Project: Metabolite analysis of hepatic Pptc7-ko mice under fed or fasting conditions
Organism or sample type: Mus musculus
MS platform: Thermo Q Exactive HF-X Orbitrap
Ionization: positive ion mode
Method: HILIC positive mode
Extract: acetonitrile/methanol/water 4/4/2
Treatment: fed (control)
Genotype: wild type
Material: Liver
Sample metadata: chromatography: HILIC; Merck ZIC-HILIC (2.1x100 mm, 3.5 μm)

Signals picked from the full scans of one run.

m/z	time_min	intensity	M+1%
106.050	10.84	7.5e5	-
261.102	10.84	2.8e5	-
203.114	10.84	2.6e5	-
360.201	10.85	1.9e6	32
85.048	10.85	1.3e6	-
380.155	10.85	7.2e5	-
347.156	10.85	7.1e5	-
148.177	10.85	7.0e5	-
611.026	10.85	6.4e5	26
766.517	10.85	6.1e5	61
874.145	10.85	5.3e5	34
699.116	10.85	5.0e5	-
234.097	10.85	3.9e5	-
251.124	10.85	3.8e5	-
605.017	10.85	3.1e5	-
713.132	10.85	3.0e5	-
192.024	10.85	2.8e5	-
310.133	10.85	2.7e5	-
187.108	10.86	2.0e6	15
809.012	10.86	1.8e6	25
144.102	10.86	1.0e6	-
426.991	10.86	9.8e5	-
247.129	10.86	7.1e5	-
567.062	10.86	5.7e5	-
261.127	10.86	4.8e5	-
642.094	10.86	4.6e5	-
87.056	10.86	4.5e5	-
553.066	10.86	3.8e5	-
278.123	10.86	3.5e5	-
214.107	10.86	2.8e5	-
97.029	10.87	1.4e6	-
147.621	10.87	5.2e5	-
148.502	10.87	5.1e5	-
672.104	10.87	3.1e5	-
270.064	10.87	2.8e5	-
150.076	10.88	4.9e5	-
219.097	10.89	3.3e6	9
552.063	10.89	2.3e6	-
175.083	10.89	1.8e6	-
131.034	10.89	9.1e5	-
85.029	10.89	7.6e5	-
147.620	10.89	4.1e5	-
487.116	10.89	2.8e5	-
149.058	10.90	1.6e6	-
810.507	10.90	1.2e6	50
226.038	10.90	5.6e5	-
260.160	10.90	4.1e5	-
172.060	10.90	3.5e5	-
700.099	10.90	3.1e5	-
426.100	10.90	2.6e5	-
256.093	10.90	2.5e5	-
291.155	10.91	7.9e5	-
289.176	10.91	4.8e5	-
315.130	10.91	3.9e5	-
231.098	10.91	3.1e5	-
272.080	10.91	2.9e5	-
328.139	10.91	2.6e5	-
462.091	10.91	2.6e5	-
198.124	10.92	2.9e6	13
234.087	10.92	2.3e6	15
172.072	10.92	6.9e5	-
154.134	10.92	4.5e5	-
74.024	10.92	3.5e5	-
88.040	10.93	2.3e6	-
374.129	10.93	1.7e6	-
332.562	10.93	1.1e6	22
542.069	10.93	8.0e5	-
379.085	10.93	5.3e5	-
146.081	10.93	5.1e5	-
537.205	10.93	3.8e5	-
724.083	10.93	3.6e5	-
130.123	10.93	3.2e5	-
116.035	10.93	2.8e5	-
189.087	10.94	1.8e6	-
276.119	10.94	1.3e6	13
564.051	10.94	4.9e5	-
379.128	10.94	4.2e5	-
182.081	10.94	3.2e5	-
402.218	10.94	3.1e5	-
439.142	10.94	3.1e5	-
99.056	10.94	2.9e5	-
524.058	10.94	2.7e5	-
428.204	10.94	2.5e5	-
124.087	10.95	1.8e6	8
76.076	10.95	1.3e6	-
112.112	10.95	3.0e5	-
214.119	10.95	2.5e5	-
114.067	10.96	3.2e6	-
160.108	10.96	2.6e6	7
298.097	10.96	1.3e6	17
138.058	10.96	1.2e6	-
168.077	10.96	8.8e5	9
161.092	10.96	7.5e5	-
116.107	10.96	5.5e5	-
120.048	10.96	4.1e5	-
136.097	10.96	3.0e5	-
148.097	10.97	2.6e6	9
145.061	10.97	1.2e6	-
260.053	10.97	9.5e5	-
392.149	10.97	5.5e5	16
